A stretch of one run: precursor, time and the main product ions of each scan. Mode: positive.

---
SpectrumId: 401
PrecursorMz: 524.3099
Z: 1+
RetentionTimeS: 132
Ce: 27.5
mz: [86.097, 91.949, 91.955, 184.073, 212.936, 383.261, 524.313]
I: [89, 57, 51, 50, 25, 27, 100]

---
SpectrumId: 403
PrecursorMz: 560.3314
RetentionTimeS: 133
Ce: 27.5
mz: [55.998, 91.950, 104.107, 184.074, 185.911, 544.767]
I: [9, 44, 62, 100, 12, 12]

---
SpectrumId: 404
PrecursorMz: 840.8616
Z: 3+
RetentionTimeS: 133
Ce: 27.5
mz: [177.112, 260.846, 307.262, 309.279, 381.496, 508.614, 508.682, 591.497, 666.337, 805.742, 941.240, 1127.730]
I: [47, 24, 34, 100, 37, 40, 35, 35, 36, 33, 35, 36]

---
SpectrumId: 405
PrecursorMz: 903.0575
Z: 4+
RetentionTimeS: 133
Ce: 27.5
mz: [282.111, 299.597, 300.525, 309.282, 377.329, 490.990, 708.185, 1090.697, 1466.042]
I: [65, 59, 74, 94, 73, 79, 84, 90, 100]

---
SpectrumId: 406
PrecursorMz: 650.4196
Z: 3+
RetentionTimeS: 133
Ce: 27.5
mz: [153.287, 165.364, 173.226, 237.390, 251.917, 297.477, 308.594, 311.569, 334.592, 421.142, 735.026, 1896.021]
I: [72, 48, 45, 60, 60, 72, 58, 66, 62, 68, 83, 100]

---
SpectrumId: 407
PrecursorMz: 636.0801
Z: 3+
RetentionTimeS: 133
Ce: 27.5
mz: [138.078, 151.620, 155.685, 215.923, 299.639, 332.265, 339.778, 378.368, 709.183, 995.022]
I: [41, 49, 57, 59, 71, 71, 68, 67, 87, 100]

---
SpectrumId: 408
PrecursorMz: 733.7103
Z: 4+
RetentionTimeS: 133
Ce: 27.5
mz: [205.814, 220.755, 253.795, 309.278, 557.310, 699.006, 797.330, 964.100]
I: [53, 58, 72, 83, 73, 97, 90, 100]

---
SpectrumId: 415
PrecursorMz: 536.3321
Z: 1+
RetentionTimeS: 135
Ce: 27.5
mz: [91.952, 100.094, 104.107, 165.994, 184.074, 201.762, 296.014, 402.901, 536.334]
I: [24, 7, 100, 9, 85, 9, 10, 11, 10]

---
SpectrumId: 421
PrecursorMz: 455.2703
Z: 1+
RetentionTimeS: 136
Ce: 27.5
mz: [120.081, 219.175, 237.106, 455.274]
I: [25, 100, 18, 9]

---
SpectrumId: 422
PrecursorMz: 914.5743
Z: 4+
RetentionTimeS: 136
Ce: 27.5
mz: [283.174, 307.265, 308.267, 309.279, 310.284, 327.204, 336.074, 955.234]
I: [20, 46, 21, 100, 22, 27, 16, 27]

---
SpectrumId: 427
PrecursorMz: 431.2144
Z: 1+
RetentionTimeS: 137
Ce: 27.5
mz: [91.951, 146.982, 186.177, 285.243, 387.188, 431.218]
I: [7, 53, 3, 37, 4, 100]

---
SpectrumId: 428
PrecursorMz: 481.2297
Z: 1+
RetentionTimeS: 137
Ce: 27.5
mz: [91.953, 146.982, 184.074, 481.234]
I: [29, 60, 37, 100]

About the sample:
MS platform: Thermo Q Exactive Orbitrap
Run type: pooled QC
This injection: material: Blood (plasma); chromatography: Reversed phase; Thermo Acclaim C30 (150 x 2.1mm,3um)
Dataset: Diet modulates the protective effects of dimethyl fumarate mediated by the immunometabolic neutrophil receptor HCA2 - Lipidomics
